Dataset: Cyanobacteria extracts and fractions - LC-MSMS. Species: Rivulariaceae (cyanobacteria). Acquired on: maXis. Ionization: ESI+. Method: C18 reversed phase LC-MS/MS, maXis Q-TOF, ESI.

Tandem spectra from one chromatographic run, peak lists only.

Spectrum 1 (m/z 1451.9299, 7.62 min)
strong (>30%): 1451.934
medium (5-30%): 309.221 709.445 1395.926 1396.925 1397.894
weak (<5%): 495.316 602.562

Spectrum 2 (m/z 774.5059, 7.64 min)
strong (>30%): 774.506
medium (5-30%): 194.982 771.519
weak (<5%): 133.057 173.094 188.081 226.932 232.110 300.052 418.264 501.214 531.014 544.370 709.446 772.109 772.523

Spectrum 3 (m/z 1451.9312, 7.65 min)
strong (>30%): 1451.936
medium (5-30%): 709.454 710.462 1395.916 1396.929 1397.929
weak (<5%): 223.148 677.432 1426.260 1449.991

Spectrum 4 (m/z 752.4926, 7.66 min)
strong (>30%): 752.493
medium (5-30%): 749.521
weak (<5%): 121.071 133.061 144.051 151.087 252.863 389.193 595.269 748.545 750.466 750.526

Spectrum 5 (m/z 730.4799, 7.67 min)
strong (>30%): 730.479
weak (<5%): 85.068 89.029 90.945 133.058 144.051 184.050 210.095 229.141 309.162 320.317 320.857 378.892 388.841 489.051 727.492 728.505

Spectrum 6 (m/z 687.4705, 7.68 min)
strong (>30%): 107.056 123.051 161.106 183.117 223.151 251.113 684.471 685.477
medium (5-30%): 119.056 125.067 129.065 133.073 149.106 179.117 191.123 215.143 245.176 297.169

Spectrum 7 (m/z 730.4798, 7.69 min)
strong (>30%): 730.478
weak (<5%): 93.041 133.060 144.055 158.938 163.084 184.050 289.150 320.322 320.855 401.972 489.055 534.995 668.425 727.475 727.573 728.493 728.976

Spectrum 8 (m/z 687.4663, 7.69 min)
strong (>30%): 183.116 205.142 223.150
medium (5-30%): 107.056 131.058 188.081 189.145 191.122 195.118 251.113 263.185 277.129 355.064 405.285 619.419 684.481 685.418 685.485

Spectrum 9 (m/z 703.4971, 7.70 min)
strong (>30%): 703.500
medium (5-30%): 699.968 701.529
weak (<5%): 117.039 133.058 137.069 158.942 166.066 177.089 184.864 223.151 226.933 251.107 353.820 355.064 433.255 700.487 701.482

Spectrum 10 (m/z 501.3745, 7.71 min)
strong (>30%): 501.373
medium (5-30%): 184.866 251.031 252.863 254.229 499.390
weak (<5%): 109.072 137.073 163.128 226.936 255.230 498.339 499.346

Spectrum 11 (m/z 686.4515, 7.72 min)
strong (>30%): 686.451
weak (<5%): 89.027 121.073 129.025 133.059 155.082 221.062 223.044 223.152 263.187 277.129 284.802 355.061 359.018 421.228 547.294 619.092 684.470

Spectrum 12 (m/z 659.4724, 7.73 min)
strong (>30%): 659.472
medium (5-30%): 144.050 177.091 184.869 300.279 355.060 357.063 377.203 594.485 656.482 657.392 657.483
weak (<5%): 133.065 163.092 252.858 341.314 421.241 656.398

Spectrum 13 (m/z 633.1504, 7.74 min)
strong (>30%): 633.150
medium (5-30%): 357.059
weak (<5%): 223.045 224.046 225.041 226.025 284.994 286.993 299.050 300.053 301.048 343.004 355.058 356.061 358.060 361.016 371.093 373.089

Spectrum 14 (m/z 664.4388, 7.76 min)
strong (>30%): 664.440
weak (<5%): 129.027 133.059 144.052 157.098 166.066 188.082 224.043 283.248 311.283 429.078 622.032 651.055 661.367 661.449 661.498 662.428 662.488

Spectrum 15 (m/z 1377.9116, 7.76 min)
strong (>30%): 1377.911
medium (5-30%): 223.151
weak (<5%): 129.027 251.110 251.186 263.185 264.188 267.220 333.197 405.257 569.386 570.382 587.390 601.406 619.422 633.153 634.149 669.457

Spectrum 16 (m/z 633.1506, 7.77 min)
strong (>30%): 633.150
medium (5-30%): 357.058
weak (<5%): 223.046 224.046 225.039 283.036 284.996 285.997 286.994 299.050 300.050 301.047 355.060 356.061 358.059 359.020 361.016 373.089

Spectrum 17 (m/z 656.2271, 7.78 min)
strong (>30%): 223.045 355.061 356.061
medium (5-30%): 225.023 239.078 266.984 284.995 285.996 299.049 300.050 341.008 357.058 359.017 371.092 372.094 429.083 467.095 541.119

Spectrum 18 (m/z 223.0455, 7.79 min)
strong (>30%): 190.980 207.013 208.992
medium (5-30%): 150.999 169.012 191.981 192.978 208.013 209.992 210.990
weak (<5%): 73.010 196.955

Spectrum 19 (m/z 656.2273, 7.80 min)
strong (>30%): 284.997 355.061 356.060
medium (5-30%): 149.020 167.033 223.046 225.026 239.078 266.984 281.038 299.049 300.049 357.060 359.018 371.091 372.094 429.083 467.098

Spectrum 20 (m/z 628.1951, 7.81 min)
strong (>30%): 223.046 284.996 299.049 355.060 356.061
medium (5-30%): 73.011 224.046 225.026 266.984 281.037 285.997 300.050 341.008 357.059 359.019 360.020 371.092 429.082

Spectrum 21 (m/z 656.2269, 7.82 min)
strong (>30%): 223.045 355.060 356.061
medium (5-30%): 210.999 225.025 239.079 266.983 281.037 284.996 285.996 299.049 341.009 357.059 359.021 371.093 429.085 541.120 543.114

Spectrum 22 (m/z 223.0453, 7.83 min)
strong (>30%): 190.980 207.013 208.992
medium (5-30%): 73.010 150.999 169.011 191.980 192.978 196.955 208.013 209.993 210.990
weak (<5%): 189.001 214.966

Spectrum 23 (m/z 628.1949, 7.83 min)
strong (>30%): 223.045 284.996 299.049 355.061 356.061
medium (5-30%): 224.046 225.026 266.985 281.037 285.996 297.070 300.050 341.009 357.058 359.019 360.020 371.092 429.082

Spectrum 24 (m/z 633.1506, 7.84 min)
strong (>30%): 633.150
medium (5-30%): 357.059
weak (<5%): 223.045 224.046 225.041 227.024 284.996 285.995 286.994 299.050 300.049 301.046 343.009 355.060 356.062 358.059 361.018 373.091

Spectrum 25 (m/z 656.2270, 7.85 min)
strong (>30%): 223.046 284.996 299.050 355.061 356.062 357.058 371.090
medium (5-30%): 149.018 211.000 224.046 281.039 297.072 359.019 360.022 429.081 467.095 468.102 541.121

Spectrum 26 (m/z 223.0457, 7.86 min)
strong (>30%): 190.980 207.012 208.992
medium (5-30%): 73.010 169.011 191.979 192.977 208.013 209.994 210.990
weak (<5%): 194.978 196.955

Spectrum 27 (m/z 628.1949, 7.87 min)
strong (>30%): 223.045 284.996 299.049 355.060 356.060
medium (5-30%): 73.011 224.046 225.026 266.984 281.037 285.996 300.050 341.007 357.057 359.020 360.021 371.092 429.083

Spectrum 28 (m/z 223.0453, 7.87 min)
strong (>30%): 190.981 207.013 208.993
medium (5-30%): 132.987 150.999 169.013 191.982 192.978 208.012 209.993 210.988
weak (<5%): 189.002 214.969

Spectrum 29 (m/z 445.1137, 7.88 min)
strong (>30%): 149.019 167.033 225.025 341.010 359.020 360.021
medium (5-30%): 73.010 91.025 147.040 150.021 184.865 207.013 226.027 299.046 324.976 342.003 342.993 361.017

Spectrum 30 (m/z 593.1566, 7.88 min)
strong (>30%): 239.077 284.996 299.049 355.059
medium (5-30%): 73.011 149.020 167.033 221.066 266.983 281.038 286.000 300.051 344.965 356.061 357.057 400.975 415.028 418.987
